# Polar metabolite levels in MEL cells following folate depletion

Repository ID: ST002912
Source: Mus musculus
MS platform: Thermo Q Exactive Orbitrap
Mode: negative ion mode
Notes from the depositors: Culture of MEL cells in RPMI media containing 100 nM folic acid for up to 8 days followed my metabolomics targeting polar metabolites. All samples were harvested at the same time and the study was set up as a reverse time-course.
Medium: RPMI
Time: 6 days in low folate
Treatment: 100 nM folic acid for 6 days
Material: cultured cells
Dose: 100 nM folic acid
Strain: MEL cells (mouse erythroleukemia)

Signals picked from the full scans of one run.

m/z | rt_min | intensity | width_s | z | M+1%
172.926 | 19.96 | 4.8e5 | 29 | - | -
432.739 | 19.96 | 4.6e5 | 20 | - | -
300.860 | 19.96 | 3.0e5 | 25 | - | -
314.852 | 19.96 | 2.1e5 | 29 | - | -
254.864 | 19.96 | 2.0e5 | 38 | - | -
650.601 | 19.96 | 2.0e5 | 14 | - | -
218.915 | 19.96 | 1.9e5 | 28 | - | -
574.688 | 19.96 | 1.7e5 | 22 | - | -
636.690 | 19.96 | 1.7e5 | 12 | - | -
400.817 | 19.96 | 1.4e5 | 20 | - | -
652.600 | 19.96 | 1.3e5 | 19 | - | -
772.542 | 19.96 | 1.2e5 | 16 | - | -
340.831 | 19.96 | 1.1e5 | 28 | - | -
576.687 | 19.96 | 1.0e5 | 19 | - | -
396.798 | 19.96 | 9.4e4 | 23 | - | -
714.601 | 19.96 | 9.2e4 | 17 | - | -
360.863 | 19.96 | 9.1e4 | 23 | - | -
658.672 | 19.96 | 8.8e4 | 19 | - | -
158.912 | 19.96 | 8.6e4 | 25 | - | -
478.728 | 19.96 | 7.9e4 | 17 | - | -
117.003 | 19.96 | 7.5e4 | 16 | - | -
638.689 | 19.96 | 6.8e4 | 19 | - | -
276.896 | 19.96 | 6.6e4 | 34 | - | -
616.642 | 19.96 | 6.0e4 | 19 | - | -
834.542 | 19.96 | 5.6e4 | 17 | - | -
888.473 | 19.96 | 5.4e4 | 17 | - | -
116.967 | 19.96 | 5.1e4 | 40 | - | -
497.715 | 19.96 | 5.1e4 | 16 | - | -
678.647 | 19.96 | 5.1e4 | 7 | - | -
856.524 | 19.96 | 4.8e4 | 26 | - | -
390.806 | 19.96 | 4.7e4 | 19 | - | -
401.786 | 19.96 | 4.6e4 | 12 | - | -
316.850 | 19.96 | 4.2e4 | 26 | - | -
452.765 | 19.96 | 3.6e4 | 22 | - | -
736.648 | 19.96 | 3.4e4 | 16 | - | -
258.927 | 19.96 | 3.3e4 | 6 | - | -
594.666 | 19.96 | 3.1e4 | 16 | - | -
398.819 | 19.98 | 4.8e5 | 22 | - | -
514.685 | 19.98 | 4.5e5 | 19 | - | -
612.646 | 19.98 | 3.8e5 | 19 | 1 | 11
177.932 | 19.98 | 3.1e5 | 28 | - | -
98.949 | 19.98 | 1.8e5 | 10 | - | -
378.770 | 19.98 | 1.5e5 | 22 | - | -
674.648 | 19.98 | 1.4e5 | 16 | - | -
712.603 | 19.98 | 1.3e5 | 17 | - | -
554.679 | 19.98 | 1.0e5 | 19 | - | -
434.738 | 19.98 | 9.5e4 | 25 | - | -
752.559 | 19.98 | 9.0e4 | 17 | - | -
174.925 | 19.98 | 8.6e4 | 31 | - | -
176.939 | 19.98 | 7.0e4 | 38 | - | -
788.516 | 19.98 | 6.2e4 | 14 | - | -
182.911 | 19.98 | 4.2e4 | 25 | - | -
598.733 | 19.98 | 4.0e4 | 17 | - | -
600.731 | 19.98 | 3.6e4 | 12 | - | -
161.004 | 19.98 | 3.2e4 | 28 | - | -
508.718 | 19.98 | 2.9e4 | 22 | - | -
705.615 | 19.98 | 2.8e4 | 12 | - | -
240.858 | 20.01 | 3.6e5 | 25 | - | -
116.963 | 20.01 | 2.7e5 | 35 | - | -
116.956 | 20.01 | 2.5e5 | 25 | - | -
340.814 | 20.01 | 1.5e5 | 22 | - | -
240.864 | 20.01 | 8.1e4 | 23 | - | -
141.974 | 20.01 | 7.9e4 | 33 | - | -
236.878 | 20.01 | 6.5e4 | 19 | - | -
188.903 | 20.01 | 6.4e4 | 32 | - | -
513.690 | 20.01 | 5.3e4 | 16 | - | -
790.515 | 20.01 | 4.8e4 | 16 | - | -
161.945 | 20.01 | 4.5e4 | 53 | - | -
836.543 | 20.01 | 4.2e4 | 26 | - | -
236.985 | 20.01 | 3.2e4 | 12 | - | -
236.842 | 20.01 | 3.1e4 | 10 | - | -
154.852 | 20.01 | 2.9e4 | 23 | - | -
663.622 | 20.01 | 2.8e4 | 13 | - | -
408.762 | 20.01 | 2.8e4 | 19 | - | -
258.885 | 20.01 | 2.7e4 | 27 | - | -
196.927 | 20.03 | 2.1e5 | 28 | - | -
158.971 | 20.03 | 1.2e5 | 34 | - | -
116.918 | 20.03 | 8.9e4 | 9 | - | -
134.048 | 20.03 | 6.0e4 | 49 | - | -
774.541 | 20.03 | 5.8e4 | 19 | - | -
294.853 | 20.03 | 5.7e4 | 29 | - | -
926.427 | 20.03 | 4.8e4 | 17 | - | -
179.930 | 20.03 | 4.7e4 | 29 | - | -
232.893 | 20.03 | 4.4e4 | 16 | - | -
114.926 | 20.03 | 4.2e4 | 26 | - | -
578.685 | 20.03 | 4.0e4 | 15 | - | -
754.561 | 20.03 | 3.7e4 | 12 | - | -
130.023 | 20.03 | 3.7e4 | 7 | - | -
214.937 | 20.03 | 3.6e4 | 28 | - | -
132.937 | 20.03 | 3.5e4 | 32 | - | -
90.936 | 20.03 | 3.0e4 | 13 | - | -
116.956 | 20.05 | 1.9e5 | 12 | - | -
119.961 | 20.05 | 5.2e4 | 25 | - | -
852.517 | 20.05 | 4.7e4 | 20 | - | -
310.839 | 20.05 | 4.3e4 | 19 | - | -
928.426 | 20.05 | 3.4e4 | 12 | - | -
546.674 | 20.05 | 3.3e4 | 15 | - | -
236.765 | 20.05 | 2.9e4 | 12 | - | -
236.961 | 20.05 | 2.8e4 | 10 | - | -
128.936 | 20.05 | 2.6e4 | 9 | - | -
160.896 | 20.05 | 2.3e4 | 15 | - | -
120.973 | 20.08 | 4.3e5 | 79 | - | -
232.906 | 20.08 | 2.6e5 | 35 | - | -
150.960 | 20.08 | 1.0e5 | 46 | - | -
117.955 | 20.08 | 9.3e4 | 51 | - | -
116.994 | 20.08 | 6.1e4 | 31 | - | -
540.728 | 20.08 | 3.6e4 | 17 | - | -
116.971 | 20.08 | 3.4e4 | 16 | - | -
194.950 | 20.10 | 1.3e5 | 46 | - | -
238.886 | 20.10 | 7.9e4 | 26 | - | -
116.929 | 20.10 | 6.7e4 | 18 | - | -
392.776 | 20.10 | 4.0e4 | 13 | - | -
158.938 | 20.10 | 3.4e4 | 28 | - | -
643.646 | 20.10 | 3.3e4 | 12 | - | -
458.799 | 20.10 | 2.8e4 | 17 | - | -
210.882 | 20.10 | 2.7e4 | 9 | - | -
644.646 | 20.10 | 2.6e4 | 15 | - | -
172.918 | 20.13 | 2.9e5 | 47 | - | -
156.940 | 20.13 | 1.3e5 | 46 | - | -
202.919 | 20.13 | 9.8e4 | 40 | - | -
98.949 | 20.13 | 8.2e4 | 7 | - | -
156.920 | 20.13 | 7.7e4 | 10 | - | -
116.918 | 20.15 | 6.3e4 | 12 | - | -
190.036 | 20.15 | 5.8e4 | 34 | - | -
605.656 | 20.15 | 3.0e4 | 16 | - | -
90.972 | 20.18 | 2.1e5 | 45 | - | -
134.048 | 20.18 | 6.7e4 | 15 | - | -
266.893 | 20.18 | 3.1e4 | 36 | - | -
210.927 | 20.20 | 8.5e4 | 58 | - | -
80.012 | 20.20 | 3.0e4 | 12 | - | -
154.063 | 20.20 | 2.7e4 | 18 | - | -
99.009 | 20.22 | 1.6e5 | 16 | - | -
89.025 | 20.40 | 4.9e5 | 17 | - | -
99.009 | 20.40 | 1.5e5 | 30 | - | -
128.036 | 20.45 | 2.7e5 | 21 | - | -
96.978 | 20.45 | 1.0e5 | 26 | - | -
464.766 | 20.50 | 6.7e4 | 18 | - | -
382.820 | 20.53 | 7.6e4 | 23 | - | -
448.791 | 20.53 | 4.0e4 | 20 | - | -
162.941 | 20.53 | 3.4e4 | 38 | - | -
504.758 | 20.53 | 2.6e4 | 18 | - | -
366.846 | 20.65 | 5.1e4 | 29 | - | -
154.948 | 20.65 | 2.3e4 | 23 | - | -
90.972 | 20.68 | 2.8e5 | 9 | - | -
326.853 | 20.68 | 1.1e5 | 23 | - | -
120.973 | 20.70 | 3.6e5 | 20 | - | -
89.025 | 20.73 | 5.0e5 | 12 | - | -
128.036 | 20.73 | 2.8e5 | 15 | - | -
110.025 | 20.73 | 2.5e5 | 20 | - | -
101.025 | 20.73 | 2.4e5 | 18 | - | -
90.972 | 20.85 | 3.1e5 | 8 | - | -
128.036 | 20.85 | 2.7e5 | 6 | - | -
